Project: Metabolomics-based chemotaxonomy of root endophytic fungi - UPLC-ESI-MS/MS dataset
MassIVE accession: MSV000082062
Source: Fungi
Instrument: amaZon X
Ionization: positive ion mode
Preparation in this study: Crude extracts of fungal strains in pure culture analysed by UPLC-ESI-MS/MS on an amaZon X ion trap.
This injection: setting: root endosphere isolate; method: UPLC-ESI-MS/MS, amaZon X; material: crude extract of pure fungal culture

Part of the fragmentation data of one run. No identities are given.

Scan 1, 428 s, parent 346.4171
peakList <- data.frame(mass_to_charge = c(256.3176, 275.3000, 292.3268, 308.2726, 310.2892, 311.2978, 326.3019, 327.1784, 328.2942, 329.3076),
  relInt = c(55, 40, 93, 55, 983, 71, 220, 56, 999, 118))

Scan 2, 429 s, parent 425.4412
peakList <- data.frame(mass_to_charge = c(273.1456, 281.1179, 351.1481, 365.0151, 365.9973, 393.0830, 406.2372, 407.2091, 408.2600, 409.1839),
  relInt = c(244, 113, 117, 113, 149, 188, 843, 999, 414, 108))

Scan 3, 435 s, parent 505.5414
peakList <- data.frame(mass_to_charge = c(358.2401, 359.2075, 360.2515, 377.2090, 378.2893, 460.2628, 461.2562, 462.2579, 488.2269, 489.2032),
  relInt = c(107, 428, 96, 655, 153, 999, 367, 76, 970, 250))

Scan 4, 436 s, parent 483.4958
peakList <- data.frame(mass_to_charge = c(214.0923, 215.1063, 232.0827, 337.2698, 372.2347, 465.2652, 466.2258, 467.1974),
  relInt = c(464, 121, 131, 55, 63, 109, 999, 213))

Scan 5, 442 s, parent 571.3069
peakList <- data.frame(mass_to_charge = c(535.0087, 536.0059, 536.9733, 538.9827, 539.9811, 553.0321, 553.9630, 555.0314),
  relInt = c(899, 260, 108, 356, 212, 999, 256, 83))

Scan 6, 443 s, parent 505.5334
peakList <- data.frame(mass_to_charge = c(358.2921, 359.2350, 377.2174, 378.2747, 460.2550, 461.2796, 487.2267, 488.2248, 489.2466, 490.2727),
  relInt = c(122, 649, 701, 243, 973, 408, 129, 999, 471, 118))

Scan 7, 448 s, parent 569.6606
peakList <- data.frame(mass_to_charge = c(353.1736, 509.2707, 510.2468, 511.3286),
  relInt = c(145, 999, 281, 47))

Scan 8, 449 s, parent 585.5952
peakList <- data.frame(mass_to_charge = c(369.1327, 525.2223, 526.2095),
  relInt = c(116, 999, 353))

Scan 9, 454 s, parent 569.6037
peakList <- data.frame(mass_to_charge = c(353.1561, 509.2887, 510.2700, 511.2592),
  relInt = c(145, 999, 303, 46))

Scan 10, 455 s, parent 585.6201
peakList <- data.frame(mass_to_charge = c(220.1133, 324.1376, 338.1653, 339.1942, 388.1691, 525.2653, 526.2526, 527.1007, 554.8605, 569.0574),
  relInt = c(294, 87, 999, 133, 265, 529, 108, 86, 76, 81))

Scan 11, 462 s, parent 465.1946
peakList <- data.frame(mass_to_charge = c(252.0760, 365.2031, 366.1699, 402.0737, 447.0614),
  relInt = c(342, 999, 220, 77, 43))

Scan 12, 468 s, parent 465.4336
peakList <- data.frame(mass_to_charge = c(203.0312, 252.0956, 303.1635, 345.1635, 365.1819, 366.2322, 405.1777, 446.2370, 447.1721, 448.3463),
  relInt = c(433, 207, 357, 150, 999, 285, 278, 246, 200, 127))
